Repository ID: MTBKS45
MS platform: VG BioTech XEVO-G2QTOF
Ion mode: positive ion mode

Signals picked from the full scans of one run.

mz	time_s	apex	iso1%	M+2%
141.960	195	4.4e2	-	-
110.018	195	3.2e2	-	-
369.116	195	5.5e2	-	-
111.020	195	6.5e2	-	-
158.006	195	3.2e2	-	-
743.237	196	6.3e2	-	-
422.134	196	4.9e2	-	-
434.113	196	4.8e2	-	-
141.957	196	4.5e2	-	-
182.984	196	3.8e2	-	-
262.078	196	2.9e2	-	-
110.019	197	6.2e2	-	-
422.144	197	2.7e2	17	-
128.953	197	2.9e2	-	-
111.022	197	4.5e2	-	-
130.963	197	3.7e2	-	-
157.998	197	3.2e2	-	-
262.072	197	3.1e2	-	-
130.970	198	4.4e2	-	-
374.128	198	3.5e2	36	-
374.120	198	6.1e2	-	-
1137.306	198	3.6e2	-	-
128.104	198	2.8e2	-	-
174.114	198	5.0e2	-	-
110.021	198	4.7e2	-	-
369.116	199	2.9e2	-	-
130.966	199	4.1e2	-	-
364.130	200	3.6e2	-	-
773.224	200	2.8e2	-	-
385.055	200	4.7e2	22	-
364.119	200	2.7e2	-	-
811.204	201	4.1e2	-	-
141.960	202	4.4e2	-	-
387.138	202	2.8e2	-	-
186.959	202	4.5e2	-	-
790.271	202	3.5e2	43	-
147.044	202	2.8e2	-	-
414.090	202	3.4e2	-	-
209.045	202	3.3e2	-	-
387.127	202	5.6e2	-	-
664.109	202	4.9e2	62	-
607.148	202	4.5e2	70	-
369.120	202	4.0e2	-	-
393.135	202	3.0e2	-	-
826.158	202	2.7e2	-	-
426.086	202	6.2e2	-	-
827.171	202	2.7e2	-	-
811.208	202	4.1e2	-	-
378.027	202	3.6e2	31	-
411.085	203	3.2e2	-	-
609.144	203	2.8e2	-	-
409.107	203	3.6e2	-	-
339.106	203	2.7e2	-	-
608.153	203	3.4e2	-	-
111.021	203	5.1e2	-	-
174.968	203	3.2e2	-	-
795.238	203	3.1e2	-	-
387.132	203	4.6e2	-	-
487.061	204	3.7e2	-	-
186.957	204	4.5e2	-	-
539.190	204	3.2e2	-	-
279.093	204	3.0e2	-	-
308.113	204	4.2e2	-	-
1257.361	204	6.1e2	58	-
130.967	204	4.7e2	-	-
175.037	204	4.5e2	-	-
539.198	204	3.0e2	-	-
1258.373	205	3.4e2	-	-
419.700	205	5.1e2	37	-
194.068	205	6.4e2	13	-
356.117	205	3.5e2	-	-
175.150	205	3.4e2	-	-
1257.351	206	6.2e2	58	19
339.107	206	3.0e2	-	-
443.092	206	3.2e2	-	-
225.148	206	5.7e2	-	-
158.004	206	3.8e2	-	-
179.072	206	3.8e2	-	-
123.116	206	3.5e2	-	-
420.194	206	2.7e2	-	-
425.156	206	3.8e2	-	-
176.055	206	2.7e2	-	-
356.122	206	6.6e2	-	-
189.126	206	6.5e2	-	-
443.097	206	4.0e2	-	-
182.064	206	4.8e2	-	-
440.116	206	2.8e2	-	-
179.069	206	2.7e2	-	-
443.091	207	3.2e2	-	-
182.986	207	3.2e2	-	-
422.169	207	3.2e2	-	-
186.956	207	5.7e2	-	-
356.128	207	2.9e2	-	-
373.129	207	4.8e2	-	-
355.118	207	4.6e2	-	-
158.004	208	3.7e2	-	-
341.141	208	4.6e2	-	-
355.122	208	3.3e2	-	-
425.085	208	6.6e2	-	-
440.037	208	3.3e2	-	-
227.164	208	2.7e2	-	-
158.002	208	3.8e2	-	-
386.125	209	3.0e2	-	-
175.038	209	2.7e2	-	-
226.080	209	4.0e2	-	-
441.051	209	2.9e2	-	-
111.018	209	4.1e2	-	-
432.256	209	3.3e2	-	-
110.020	209	5.8e2	-	-
238.071	209	5.7e2	-	-
452.034	209	2.9e2	-	-
224.068	209	4.1e2	-	-
432.192	210	3.6e2	-	-
177.077	210	3.0e2	-	-
440.043	210	3.4e2	-	-
401.119	210	4.6e2	-	-
177.081	210	3.5e2	-	-
532.999	210	3.3e2	-	-
219.061	210	4.0e2	-	-
239.065	210	2.8e2	-	-
425.080	210	4.0e2	-	-
161.080	210	5.6e2	-	-
382.099	210	4.1e2	-	-
343.120	210	2.9e2	-	-
186.957	211	6.0e2	-	-
373.129	211	4.5e2	-	-
177.054	211	3.5e2	-	-
186.960	212	6.7e2	-	-
355.118	212	6.5e2	36	-
219.067	212	4.2e2	-	-
158.003	212	4.1e2	-	-
141.959	212	3.9e2	-	-
757.210	212	3.1e2	-	-
161.132	212	3.2e2	-	-
757.225	212	3.0e2	-	-
147.045	213	2.9e2	-	-
191.034	213	2.7e2	-	-
110.020	213	6.0e2	-	-
161.133	213	4.4e2	-	-
698.630	213	5.2e2	44	-
215.074	213	2.7e2	-	-
1181.298	213	5.0e2	-	-
387.201	213	6.4e2	22	-
227.168	213	2.8e2	-	-
432.271	213	4.2e2	-	-
699.136	213	5.0e2	-	-
427.170	213	4.0e2	-	-
163.113	214	5.9e2	-	-
135.116	214	3.5e2	-	-
163.110	214	4.8e2	-	-
111.020	214	5.4e2	-	-
233.081	214	3.7e2	-	-
1375.335	214	2.7e2	-	-
1375.361	215	3.8e2	-	-
1346.383	215	3.4e2	-	-
322.101	215	2.9e2	-	-
191.139	215	2.9e2	-	-
141.961	216	3.7e2	-	-
485.146	216	3.4e2	-	-
340.111	216	6.2e2	-	-
111.022	216	5.0e2	-	-
471.148	216	4.0e2	18	-
112.018	216	3.3e2	-	-
209.150	216	2.9e2	-	-
307.127	216	2.7e2	-	-
309.099	216	4.3e2	-	-
191.144	216	4.0e2	-	-
175.148	216	3.6e2	-	-
698.638	216	3.5e2	-	-
844.289	217	4.4e2	42	-
1345.381	217	3.4e2	-	-
340.114	217	5.3e2	-	-
175.145	217	3.4e2	-	-
147.044	217	4.8e2	-	-
810.270	217	2.7e2	-	-
197.116	217	3.3e2	-	-
141.959	217	3.7e2	-	-
340.109	217	3.2e2	-	-
182.989	218	2.8e2	-	-
182.984	218	3.1e2	-	-
158.003	219	4.6e2	-	-
1343.367	219	5.6e2	-	-
111.020	219	6.2e2	-	-
208.072	219	4.3e2	-	-
161.076	219	2.7e2	-	-
191.031	219	2.7e2	-	-
189.127	219	2.9e2	-	-
112.017	219	2.8e2	-	-
325.055	219	3.3e2	-	-
173.133	220	4.6e2	-	-
227.161	220	3.1e2	-	-
335.157	220	3.7e2	-	-
1344.338	220	3.2e2	-	-
427.177	220	3.0e2	-	-
1343.377	220	2.8e2	-	-
210.158	220	4.7e2	-	-
175.148	221	6.1e2	-	-
167.144	221	5.4e2	-	-
173.133	221	3.7e2	-	-
354.123	221	3.0e2	-	-
321.101	221	3.7e2	-	-
325.052	221	2.7e2	-	-
227.164	221	4.9e2	-	-
597.175	221	4.5e2	-	-
325.056	221	2.7e2	-	-
210.152	221	2.7e2	-	-
321.096	222	3.8e2	-	-
340.104	222	2.7e2	-	-
200.092	222	4.1e2	-	-
225.148	222	3.2e2	-	-
1343.350	222	2.9e2	-	-
207.065	223	5.3e2	-	-
104.034	223	2.8e2	-	-
182.985	223	3.0e2	-	-
207.069	223	4.2e2	-	-
450.119	223	3.5e2	-	-
1361.360	224	3.4e2	-	-
162.053	224	4.1e2	-	-
112.019	224	2.8e2	-	-
225.150	224	3.1e2	-	-
889.233	224	2.8e2	-	-
626.189	225	2.8e2	-	-
596.167	225	2.9e2	-	-
171.993	225	2.9e2	-	-
449.112	226	4.0e2	-	-
153.127	226	2.8e2	-	-
361.091	226	5.3e2	-	-
207.138	226	3.3e2	-	-
186.955	226	6.6e2	-	-
595.159	226	5.7e2	-	-
127.041	226	5.1e2	-	-
340.111	226	3.2e2	-	-
231.050	227	5.7e2	-	-
340.160	227	5.1e2	17	-
975.242	227	4.0e2	-	-
647.195	227	2.7e2	-	-
182.985	227	4.1e2	-	-
127.038	227	5.0e2	-	-
353.175	227	3.4e2	-	-
353.169	227	3.7e2	-	-
340.154	227	2.8e2	-	-
130.967	227	4.6e2	-	-
975.229	228	3.7e2	-	-
315.134	228	4.5e2	28	-
975.240	228	2.7e2	-	-
975.230	230	3.4e2	58	-
112.018	230	3.4e2	-	-
128.952	230	3.6e2	-	-
279.094	230	3.3e2	-	-
199.991	230	2.8e2	-	-
162.094	230	4.4e2	-	-
109.063	231	2.9e2	-	-
425.161	231	3.1e2	-	-
219.102	231	2.9e2	-	-
310.644	231	2.8e2	-	-
189.128	231	4.4e2	-	-
151.075	231	5.6e2	-	-
113.963	231	2.7e2	-	-
318.141	232	3.8e2	-	-
425.156	232	6.7e2	-	-
158.002	232	4.0e2	-	-
425.166	232	3.6e2	-	-
182.988	232	3.1e2	-	-
369.196	233	2.8e2	-	-
976.240	234	3.3e2	-	-
110.020	234	6.6e2	-	-
128.952	235	2.9e2	-	-
154.988	235	2.9e2	-	-
207.137	235	3.8e2	-	-
373.091	235	3.0e2	-	-
141.959	236	4.6e2	-	-
158.004	236	4.7e2	-	-
112.018	237	2.8e2	-	-
162.096	237	3.4e2	-	-
110.020	237	6.2e2	-	-
128.951	237	3.1e2	-	-
339.112	238	4.4e2	-	-
182.987	238	3.1e2	-	-
435.120	238	2.9e2	-	-
130.966	238	6.5e2	-	-
977.242	238	6.3e2	-	-
158.002	239	3.4e2	-	-
581.176	239	6.1e2	-	-
340.115	239	2.8e2	-	-
151.075	240	2.8e2	-	-
223.135	240	3.3e2	-	-
425.159	240	3.0e2	-	-
149.097	240	5.6e2	-	-
321.096	240	5.4e2	-	-
226.156	240	3.2e2	-	-
144.068	240	2.8e2	-	-
167.109	240	4.4e2	-	-
107.086	240	3.2e2	-	-
161.077	240	3.0e2	-	-
123.080	240	3.4e2	-	-
177.049	240	4.9e2	-	-
441.125	240	4.2e2	-	-
440.112	240	3.7e2	-	-
147.118	240	3.2e2	-	-
112.018	240	3.2e2	-	-
437.081	240	2.9e2	-	-
208.143	241	6.3e2	-	-
219.059	241	2.8e2	-	-
183.138	241	4.7e2	-	-
145.053	241	4.6e2	-	-
223.141	241	3.0e2	-	-
269.057	241	2.8e2	-	-
209.153	241	4.6e2	-	-
238.075	241	5.6e2	-	-
977.242	241	5.4e2	-	-
976.216	241	3.6e2	-	-
145.050	241	2.8e2	-	-
205.041	242	5.8e2	-	-
183.140	242	4.0e2	-	-
609.183	242	2.7e2	-	-
189.125	242	5.1e2	-	-
141.960	242	3.5e2	-	-
112.021	242	3.2e2	-	-
977.253	243	3.6e2	-	-
433.119	243	3.4e2	-	-
205.047	243	2.8e2	-	-
158.002	243	2.8e2	-	-
976.256	243	5.0e2	-	-
399.127	244	4.0e2	-	-
223.135	244	2.8e2	-	-
130.967	244	4.6e2	-	-
112.017	244	4.1e2	-	-
199.990	244	4.0e2	-	-
171.149	244	2.8e2	-	-
169.977	244	2.9e2	-	-
976.239	245	2.7e2	-	-
208.142	245	2.9e2	-	-
158.002	245	3.0e2	-	-
209.154	245	2.8e2	-	-
207.065	247	3.3e2	-	-
207.141	247	3.4e2	-	-
716.134	247	2.9e2	-	-
647.191	247	3.0e2	-	-
141.956	248	2.9e2	-	-
175.149	248	5.1e2	-	-
395.076	248	3.1e2	-	-
374.146	248	4.3e2	-	-
1215.300	248	6.0e2	50	-
158.006	248	2.7e2	-	-
158.000	249	2.9e2	-	-
877.207	249	2.7e2	-	-
171.993	249	2.9e2	-	-
1377.365	249	3.6e2	-	-
569.114	249	2.7e2	-	-
112.018	249	4.7e2	-	-
355.121	250	6.2e2	-	-
325.106	250	3.9e2	-	-
356.130	250	2.8e2	-	-
169.978	250	3.1e2	-	-
177.056	250	2.8e2	-	-
209.153	250	3.7e2	-	-
113.963	250	3.5e2	-	-
457.112	251	2.8e2	-	-
457.103	251	2.8e2	-	-
457.110	252	3.9e2	-	-
155.071	252	2.8e2	-	-
512.207	252	6.3e2	-	-
197.117	252	2.7e2	-	-
207.139	252	6.5e2	-	-
154.992	252	4.0e2	-	-
224.068	252	2.7e2	-	-
158.004	252	4.9e2	-	-
169.980	252	2.9e2	-	-
128.951	252	2.9e2	-	-
325.110	253	3.5e2	-	-
141.958	253	5.1e2	-	-
182.987	253	2.8e2	-	-
182.984	253	3.4e2	-	-
227.167	253	3.8e2	-	-
224.066	253	2.8e2	-	-
325.106	253	4.6e2	-	-
353.172	253	5.0e2	24	-
141.959	253	4.0e2	-	-
227.163	253	2.7e2	-	-
176.042	254	3.2e2	-	-
393.998	254	2.8e2	-	-
209.155	254	6.2e2	-	-
436.032	254	4.2e2	-	-
229.976	254	5.2e2	-	-
395.008	254	4.5e2	-	-
347.090	254	2.9e2	-	-
545.128	254	2.8e2	-	-
703.161	254	3.6e2	-	-
372.133	254	4.6e2	-	-
392.042	255	5.3e2	22	-
324.078	255	4.6e2	-	-
355.069	255	3.7e2	-	-
359.124	255	2.8e2	-	-
339.074	255	4.7e2	-	-
347.096	255	3.0e2	-	-
527.099	255	5.9e2	-	-
350.007	255	5.6e2	-	-
518.130	255	3.6e2	-	-
372.126	255	2.8e2	-	-
1415.245	255	5.4e2	72	39
